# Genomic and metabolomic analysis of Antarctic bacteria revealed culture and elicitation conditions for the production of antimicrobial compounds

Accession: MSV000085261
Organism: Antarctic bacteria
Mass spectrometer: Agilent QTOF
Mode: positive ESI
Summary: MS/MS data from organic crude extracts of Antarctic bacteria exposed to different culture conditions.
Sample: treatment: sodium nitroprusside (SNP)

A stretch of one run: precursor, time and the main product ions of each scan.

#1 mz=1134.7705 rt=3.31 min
m/z 59.0465  14; 101.0937  7; 108.0749  22; 477.2640  5; 490.2834  5; 501.2621  6; 536.2883  8; 683.3842  7; 727.5846  7; 813.6362  5; 839.4446  5; 913.2332  7; 924.6793  6; 943.6758  11; 987.6797  7; 987.7183  18; 1133.0764  9; 1134.7776  1000

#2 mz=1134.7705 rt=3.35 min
m/z 505.8534  13; 628.4896  7; 645.8583  6; 1128.9374  17; 1134.7745  1000

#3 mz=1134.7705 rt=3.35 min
m/z 124.0338  22; 242.2802  12; 257.2484  11; 539.3759  17; 583.4613  16; 661.3914  23; 674.5088  11; 955.7939  10; 987.6977  5; 1092.7874  7; 1105.9036  15; 1117.5809  9; 1128.6926  25; 1128.7737  7; 1128.9838  7; 1129.7294  24; 1130.4125  8; 1134.7749  1000

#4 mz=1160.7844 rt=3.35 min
m/z 593.3248  14; 876.3345  17; 964.1497  5; 1063.6965  6; 1142.8159  6; 1154.1122  13; 1157.0581  6; 1160.7880  1000

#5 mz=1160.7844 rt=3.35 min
m/z 117.0891  12; 366.1933  9; 388.1699  9; 590.3156  10; 603.1622  35; 615.3397  5; 648.1714  8; 665.3895  7; 795.5469  6; 838.4533  21; 914.6719  7; 969.6978  6; 1013.7142  10; 1028.2001  12; 1051.9781  10; 1108.3628  7; 1120.5061  8; 1142.7579  8; 1155.4634  6; 1160.7880  1000

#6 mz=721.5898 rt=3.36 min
m/z 437.2346  5; 721.5944  1000

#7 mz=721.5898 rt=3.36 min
m/z 86.0954  5; 87.0409  6; 321.1857  11; 436.2373  10; 719.5114  6; 721.5957  1000

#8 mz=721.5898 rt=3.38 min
m/z 99.1149  16; 196.0596  7; 435.2426  10; 436.2396  12; 437.2399  33; 437.3140  7; 509.3847  15; 592.1906  10; 721.5979  1000

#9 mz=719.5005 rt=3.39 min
m/z 55.0550  41; 86.0983  77; 87.0954  44; 435.2369  1000; 436.2365  290; 453.2419  51

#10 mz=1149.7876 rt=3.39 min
m/z 176.1272  17; 403.2749  9; 461.2814  11; 511.2708  9; 601.6453  6; 1002.7056  21; 1142.2260  14; 1143.1108  12; 1144.1506  9; 1145.1094  15; 1149.7969  1000

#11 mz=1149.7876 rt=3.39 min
m/z 191.1518  7; 234.1737  10; 404.2293  12; 512.2615  13; 675.3987  16; 842.6337  12; 1078.4121  14; 1086.8048  10; 1142.8054  6; 1146.9003  5; 1149.7891  1000

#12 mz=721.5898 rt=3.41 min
m/z 720.3699  16; 721.2330  14; 721.2794  11; 721.5081  43; 721.5922  1000; 721.7446  11; 721.9326  7

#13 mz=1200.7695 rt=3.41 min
m/z 219.1762  8; 1200.7759  1000

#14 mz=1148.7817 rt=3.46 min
m/z 107.0336  46; 1141.2761  18; 1141.5322  19; 1146.0251  16; 1148.7943  1000

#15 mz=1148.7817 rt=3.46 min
m/z 99.0778  117; 387.2910  48; 388.2654  37; 643.3565  25; 661.4032  21; 840.6474  19; 870.6254  14; 981.1349  42; 1073.8153  34; 1079.6354  31; 1143.6019  10; 1148.7935  1000

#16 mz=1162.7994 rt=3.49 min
m/z 87.0423  9; 310.1755  8; 313.1967  9; 433.1996  6; 467.2775  11; 479.2850  10; 601.3683  12; 614.3421  9; 643.3738  6; 667.3616  10; 683.3665  9; 755.6027  8; 801.6041  6; 839.5345  5; 855.5804  5; 903.6625  13; 916.6741  7; 969.7196  5; 997.7234  10; 1015.7374  17; 1016.7460  7; 1034.9917  13; 1056.8756  20; 1118.7711  8; 1131.4713  6; 1145.8118  10; 1155.7799  6; 1155.8871  7; 1159.5708  7; 1162.8093  1000

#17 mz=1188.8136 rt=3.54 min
m/z 139.0037  13; 302.7969  13; 555.2578  32; 816.4709  17; 941.6387  7; 1041.7410  6; 1088.7190  9; 1171.8820  10; 1172.5806  7; 1182.2740  12; 1183.2491  13; 1185.4863  6; 1188.8202  1000

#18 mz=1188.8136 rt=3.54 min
m/z 375.2268  7; 377.2181  10; 839.4744  18; 934.6268  7; 977.7277  5; 1160.6049  6; 1187.2333  9; 1188.8210  1000

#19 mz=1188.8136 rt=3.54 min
m/z 59.0455  61; 99.0800  15; 235.0433  13; 275.1263  10; 332.1908  29; 389.2643  34; 456.4797  14; 467.3741  12; 489.3095  18; 490.2527  10; 572.4631  9; 596.3195  14; 614.3433  29; 614.3786  15; 682.5334  6; 839.4836  14; 841.6286  17; 866.6666  9; 932.7899  10; 979.7186  6; 1042.7568  5; 1186.1523  7; 1188.8217  1000

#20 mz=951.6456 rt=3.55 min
m/z 352.8903  23; 447.3868  15; 695.4099  200; 714.4244  18; 769.5237  26; 773.9903  19; 927.1688  10; 946.3134  19; 951.6511  1000

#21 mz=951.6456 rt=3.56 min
m/z 59.0455  102; 83.0819  168; 87.0418  28; 117.0969  83; 261.1814  43; 325.3001  49; 378.2483  105; 486.2244  52; 493.3416  56; 517.3603  78; 519.8404  83; 599.4466  62; 653.5556  164; 682.5508  14; 695.4020  283; 695.4320  208; 696.4181  92; 696.8809  20; 697.4288  80; 713.4174  24; 766.6200  68; 768.6322  78; 809.6187  46; 839.6230  82; 879.8577  54; 946.1526  20; 949.5716  16; 951.6519  1000

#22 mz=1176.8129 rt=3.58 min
m/z 477.2723  37; 981.3748  10; 1110.2991  7; 1169.7898  6; 1170.4015  7; 1171.2418  8; 1171.3108  7; 1171.8248  5; 1176.8203  1000

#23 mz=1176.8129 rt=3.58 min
m/z 429.2758  16; 658.9653  20; 663.3898  28; 675.3998  25; 930.7009  12; 1005.8760  35; 1063.7679  29; 1168.1965  11; 1169.0568  6; 1169.7540  8; 1170.7361  14; 1172.8904  7; 1173.8260  17; 1174.1104  6; 1176.8192  1000

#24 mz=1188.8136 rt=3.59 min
m/z 322.6680  14; 548.2213  11; 614.3718  14; 647.0980  14; 649.3759  10; 740.5098  6; 795.6216  11; 931.6400  11; 969.2683  12; 981.2480  8; 1041.7321  16; 1050.1969  9; 1133.3727  8; 1145.6129  12; 1181.0756  13; 1181.1469  9; 1181.7887  13; 1183.3345  9; 1184.3187  7; 1186.3590  17; 1187.0009  9; 1188.8209  1000

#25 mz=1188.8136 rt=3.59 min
m/z 84.1008  13; 459.2845  9; 558.2813  7; 693.3452  10; 703.1213  10; 751.4551  6; 951.7579  11; 1182.2404  6; 1183.8221  7; 1188.8191  1000

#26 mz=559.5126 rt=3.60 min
m/z 97.0949  12; 559.5166  1000

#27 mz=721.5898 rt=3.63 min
m/z 721.3726  7; 721.5031  10; 721.5960  1000; 721.9600  6

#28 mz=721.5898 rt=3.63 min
m/z 59.0605  10; 151.1429  7; 642.6100  7; 721.5951  1000

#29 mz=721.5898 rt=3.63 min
m/z 123.1146  6; 153.0129  11; 509.2130  5; 721.5948  1000

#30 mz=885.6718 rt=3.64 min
m/z 57.0722  25; 83.0504  21; 216.0307  13; 601.3951  25; 620.4191  11; 629.4260  55; 629.4490  50; 630.4493  50; 657.4662  44; 658.4598  24; 660.2291  11; 738.6277  12; 772.9150  9; 880.7841  14; 881.0410  17; 881.9543  7; 885.6720  1000

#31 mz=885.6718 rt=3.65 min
m/z 97.1071  14; 128.0744  15; 131.0308  16; 132.1084  15; 179.1141  23; 191.0330  21; 317.1699  13; 334.1654  36; 392.3482  78; 398.8546  11; 601.4127  68; 602.3027  12; 602.4135  50; 629.4387  244; 630.4475  66; 631.4323  33; 657.4725  109; 658.4637  32; 659.4792  20; 805.1673  10; 840.6179  44; 880.5406  10; 885.6740  1000

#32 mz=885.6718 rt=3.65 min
m/z 133.0885  44; 601.4082  260; 602.4070  93; 603.4218  41; 629.4366  1000; 630.4411  599; 631.4415  114; 647.4451  79; 657.4688  303; 658.4709  58; 885.6707  120

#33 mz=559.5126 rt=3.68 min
m/z 515.3098  32; 559.5153  1000

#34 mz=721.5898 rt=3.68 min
m/z 721.4965  7; 721.5944  1000; 722.0472  8

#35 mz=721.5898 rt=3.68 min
m/z 59.0592  27; 678.4803  15; 718.0340  7; 718.1819  5; 721.5929  1000

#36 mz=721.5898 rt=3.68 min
m/z 71.0902  21; 89.0574  20; 97.1088  39; 123.1204  11; 135.0903  12; 242.2801  22; 247.2007  20; 362.2764  8; 397.2808  28; 464.2926  18; 717.0056  5; 719.0533  6; 721.5930  1000

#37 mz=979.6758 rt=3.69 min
m/z 203.7878  6; 219.1777  6; 584.3552  8; 691.5062  6; 695.4110  47; 697.0378  7; 707.8599  6; 787.8176  6; 873.6802  8; 977.5734  10; 979.6807  1000

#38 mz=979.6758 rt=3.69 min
m/z 373.8433  11; 695.4133  224; 696.4095  57; 789.2574  15; 979.6824  1000

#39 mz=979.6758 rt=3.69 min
m/z 695.4115  1000; 696.4120  388; 697.4164  136; 713.4216  48; 979.6801  230

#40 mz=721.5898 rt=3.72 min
m/z 59.0601  207; 183.2039  9; 437.3353  20; 650.1982  13; 718.9149  10; 721.5940  1000
